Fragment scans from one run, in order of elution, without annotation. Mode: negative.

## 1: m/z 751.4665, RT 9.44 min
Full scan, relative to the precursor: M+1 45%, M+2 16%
- Tall (> 20 %): 751.4670
- Medium (5–20 %): 126.9044

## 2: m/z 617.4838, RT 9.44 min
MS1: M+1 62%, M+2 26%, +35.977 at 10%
- Tall (> 20 %): 126.9056; 363.1858; 364.1880; 531.3719; 601.4557; 602.4509; 617.4829
- Medium (5–20 %): 532.3760

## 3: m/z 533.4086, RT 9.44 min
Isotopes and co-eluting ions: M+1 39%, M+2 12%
- Tall (> 20 %): 473.3841; 474.3849
- Medium (5–20 %): 126.9051; 473.3638
- Short (≤ 5 %): 214.1882; 475.3898; 531.3795

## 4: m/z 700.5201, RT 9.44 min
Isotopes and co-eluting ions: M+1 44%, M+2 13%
- Tall (> 20 %): 641.5731; 700.5209
- Medium (5–20 %): 312.2908; 313.2972; 476.2737; 641.6091; 642.5772; 655.4185; 656.4266
- Short (≤ 5 %): 655.4329

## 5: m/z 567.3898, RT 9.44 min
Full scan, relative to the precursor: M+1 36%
- Tall (> 20 %): 137.0246; 171.1404; 179.0352; 199.0956; 223.1713; 255.1623; 277.1821; 319.1949; 567.3831

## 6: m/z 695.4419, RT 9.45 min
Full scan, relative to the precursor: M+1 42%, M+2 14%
- Tall (> 20 %): 695.4427
- Medium (5–20 %): 126.9058; 218.8320

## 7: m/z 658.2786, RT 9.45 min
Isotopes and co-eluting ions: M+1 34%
- Tall (> 20 %): 255.2330; 284.2543; 319.9213

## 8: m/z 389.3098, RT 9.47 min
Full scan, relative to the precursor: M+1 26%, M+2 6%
- Tall (> 20 %): 329.2892

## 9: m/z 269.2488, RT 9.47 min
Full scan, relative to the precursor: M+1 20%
- Tall (> 20 %): 269.2498
- Short (≤ 5 %): 269.2243

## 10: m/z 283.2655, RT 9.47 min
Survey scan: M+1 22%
- Tall (> 20 %): 282.2554; 283.2644

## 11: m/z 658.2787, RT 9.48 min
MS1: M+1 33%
- Tall (> 20 %): 657.4270

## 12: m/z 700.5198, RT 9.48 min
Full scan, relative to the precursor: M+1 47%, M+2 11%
- Tall (> 20 %): 312.2930; 641.5728; 642.5729; 700.5235
- Medium (5–20 %): 477.2835; 643.5690; 655.4240

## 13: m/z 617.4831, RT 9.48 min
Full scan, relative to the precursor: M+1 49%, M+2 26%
- Tall (> 20 %): 126.9050; 363.1847; 364.1841; 531.3692; 532.3721; 601.4526; 602.4422; 602.4551
- Medium (5–20 %): 332.2393

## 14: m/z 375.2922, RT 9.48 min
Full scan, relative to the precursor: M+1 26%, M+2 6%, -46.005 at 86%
- Tall (> 20 %): 329.2913

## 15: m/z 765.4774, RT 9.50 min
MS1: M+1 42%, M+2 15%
- Tall (> 20 %): 529.2578; 765.4755
- Medium (5–20 %): 253.2158; 301.2152; 763.4529; 763.4705
- Short (≤ 5 %): 530.2635

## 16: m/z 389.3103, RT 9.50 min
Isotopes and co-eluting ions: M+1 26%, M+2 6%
- Tall (> 20 %): 329.2871

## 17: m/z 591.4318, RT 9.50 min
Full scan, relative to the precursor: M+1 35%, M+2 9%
- Tall (> 20 %): 257.2123; 258.2181; 349.2075; 591.4312
- Medium (5–20 %): 161.0990; 241.2197; 333.2126; 334.2152; 350.2061; 510.9062; 533.3537

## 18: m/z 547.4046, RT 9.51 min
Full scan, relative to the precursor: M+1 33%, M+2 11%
- Tall (> 20 %): 213.1849; 227.2014; 319.1935; 333.2065; 333.2146; 547.4039
- Medium (5–20 %): 115.0694; 172.8414; 241.2152; 531.3774

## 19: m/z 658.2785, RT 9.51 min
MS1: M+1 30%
- Tall (> 20 %): 284.2589

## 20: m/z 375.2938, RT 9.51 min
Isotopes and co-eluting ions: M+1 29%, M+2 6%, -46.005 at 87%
- Tall (> 20 %): 159.0440

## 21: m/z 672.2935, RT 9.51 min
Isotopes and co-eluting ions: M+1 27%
- Tall (> 20 %): 284.2589; 468.2479

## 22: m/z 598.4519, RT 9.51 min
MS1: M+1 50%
- Tall (> 20 %): 269.2503; 533.3552; 598.4523
- Medium (5–20 %): 126.9051

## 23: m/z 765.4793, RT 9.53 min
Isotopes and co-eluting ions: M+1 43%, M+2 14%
- Tall (> 20 %): 765.4830
- Medium (5–20 %): 253.2186; 529.2593; 763.4689
- Short (≤ 5 %): 152.9956; 225.0092; 301.2194; 437.2079; 530.2602; 740.0292

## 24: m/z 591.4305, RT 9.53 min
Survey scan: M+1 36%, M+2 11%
- Tall (> 20 %): 241.2189; 257.2133; 349.2068; 591.4316
- Medium (5–20 %): 116.9296; 258.2161; 350.2029; 533.3549
- Short (≤ 5 %): 161.0992; 351.1975

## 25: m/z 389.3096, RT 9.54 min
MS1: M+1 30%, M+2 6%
- Tall (> 20 %): 329.2890

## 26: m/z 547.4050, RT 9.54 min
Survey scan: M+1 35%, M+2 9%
- Tall (> 20 %): 126.9029; 213.1879; 227.2024; 228.2051; 319.1925; 333.2113; 547.4031
- Medium (5–20 %): 205.0852

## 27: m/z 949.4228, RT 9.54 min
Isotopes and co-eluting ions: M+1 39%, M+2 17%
- Tall (> 20 %): 126.9055; 949.4200

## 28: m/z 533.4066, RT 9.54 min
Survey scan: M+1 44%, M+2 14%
- Tall (> 20 %): 473.3866; 474.3904
- Medium (5–20 %): 126.9054; 475.3907
- Short (≤ 5 %): 458.3648; 475.3688

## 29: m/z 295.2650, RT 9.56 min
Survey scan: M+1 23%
- Tall (> 20 %): 295.2641

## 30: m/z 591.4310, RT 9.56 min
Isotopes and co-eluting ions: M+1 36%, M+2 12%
- Tall (> 20 %): 241.2178; 349.2070; 591.4307
- Medium (5–20 %): 242.2242; 257.2113; 350.2087; 533.3521
- Short (≤ 5 %): 161.1031; 589.4571

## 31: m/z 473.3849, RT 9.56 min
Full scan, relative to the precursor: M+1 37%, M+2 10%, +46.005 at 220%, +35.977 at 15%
- Tall (> 20 %): 145.0324; 457.3555; 473.3885

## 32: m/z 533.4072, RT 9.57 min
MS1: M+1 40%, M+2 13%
- Tall (> 20 %): 473.3858; 474.3887
- Medium (5–20 %): 475.3874
- Short (≤ 5 %): 213.1853; 475.3704

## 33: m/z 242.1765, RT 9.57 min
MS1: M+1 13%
- Tall (> 20 %): 112.9847; 181.1597; 225.1512; 242.1728

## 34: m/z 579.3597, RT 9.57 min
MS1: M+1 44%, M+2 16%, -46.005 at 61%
- Tall (> 20 %): 165.0412; 243.1939; 324.2554; 534.3425

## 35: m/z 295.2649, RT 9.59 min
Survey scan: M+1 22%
- Tall (> 20 %): 295.2639

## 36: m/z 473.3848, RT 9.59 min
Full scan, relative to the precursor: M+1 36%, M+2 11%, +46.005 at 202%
- Tall (> 20 %): 473.3018; 473.3844

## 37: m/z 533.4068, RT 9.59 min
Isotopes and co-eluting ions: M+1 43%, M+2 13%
- Tall (> 20 %): 473.3855; 474.3881
- Short (≤ 5 %): 126.9060; 189.0963; 200.9874; 387.2678; 457.3568; 471.3621; 475.3680; 475.3912

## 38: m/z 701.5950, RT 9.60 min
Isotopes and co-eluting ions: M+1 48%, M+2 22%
- Tall (> 20 %): 641.5743; 642.5762
- Medium (5–20 %): 312.2927; 313.2949; 476.2889; 496.2829; 516.2912; 642.5272; 643.5627; 655.4238; 657.5969

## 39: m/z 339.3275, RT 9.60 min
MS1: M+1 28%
- Tall (> 20 %): 339.3262

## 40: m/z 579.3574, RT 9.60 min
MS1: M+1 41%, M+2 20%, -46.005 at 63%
- Tall (> 20 %): 148.9066; 533.3566

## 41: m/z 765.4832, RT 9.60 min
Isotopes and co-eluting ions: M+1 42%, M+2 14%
- Tall (> 20 %): 765.4839

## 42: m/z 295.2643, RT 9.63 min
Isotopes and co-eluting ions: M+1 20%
- Tall (> 20 %): 295.2639

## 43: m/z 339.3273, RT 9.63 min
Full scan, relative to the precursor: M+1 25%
- Tall (> 20 %): 339.3268
- Medium (5–20 %): 295.2655

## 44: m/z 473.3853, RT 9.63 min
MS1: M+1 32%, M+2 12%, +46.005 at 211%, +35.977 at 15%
- Tall (> 20 %): 473.3850
- Medium (5–20 %): 457.3625

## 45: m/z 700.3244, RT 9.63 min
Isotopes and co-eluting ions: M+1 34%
- Tall (> 20 %): 312.2907; 641.5729; 642.5775
- Medium (5–20 %): 264.9887; 313.2972; 338.2225; 339.3261; 426.2790; 456.2745; 476.2767; 496.2794; 516.2866; 641.5399

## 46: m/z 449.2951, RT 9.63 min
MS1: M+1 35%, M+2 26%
- Tall (> 20 %): 363.1846; 433.2607; 434.2652
- Medium (5–20 %): 364.1913; 365.1809

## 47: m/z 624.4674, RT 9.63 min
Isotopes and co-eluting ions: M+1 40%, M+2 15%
- Tall (> 20 %): 295.2657; 624.4666
- Medium (5–20 %): 296.2678

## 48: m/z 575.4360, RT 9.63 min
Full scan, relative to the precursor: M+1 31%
- Tall (> 20 %): 227.2017; 239.2032; 240.2074; 241.2177; 333.2096; 575.4393
- Medium (5–20 %): 239.1947; 335.2065

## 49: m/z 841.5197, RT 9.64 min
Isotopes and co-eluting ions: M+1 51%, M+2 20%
- Tall (> 20 %): 839.5021; 841.5164

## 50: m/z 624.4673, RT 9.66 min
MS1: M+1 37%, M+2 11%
- Tall (> 20 %): 295.2662; 624.4671
- Short (≤ 5 %): 296.2703

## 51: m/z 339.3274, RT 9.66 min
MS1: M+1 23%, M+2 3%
- Tall (> 20 %): 339.3275
- Medium (5–20 %): 295.2657

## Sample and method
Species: Asparagopsis taxiformis
Mass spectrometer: Bruker timsTOF
Study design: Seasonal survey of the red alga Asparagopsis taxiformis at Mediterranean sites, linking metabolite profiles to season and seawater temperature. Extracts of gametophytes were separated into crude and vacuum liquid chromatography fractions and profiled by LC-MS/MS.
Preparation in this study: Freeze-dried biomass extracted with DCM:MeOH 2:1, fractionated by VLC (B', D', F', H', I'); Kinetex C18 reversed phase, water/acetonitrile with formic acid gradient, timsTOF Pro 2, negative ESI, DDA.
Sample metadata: time: Winter; material: gametophyte thalli; sampling year: 2022; sample source: sample
Project: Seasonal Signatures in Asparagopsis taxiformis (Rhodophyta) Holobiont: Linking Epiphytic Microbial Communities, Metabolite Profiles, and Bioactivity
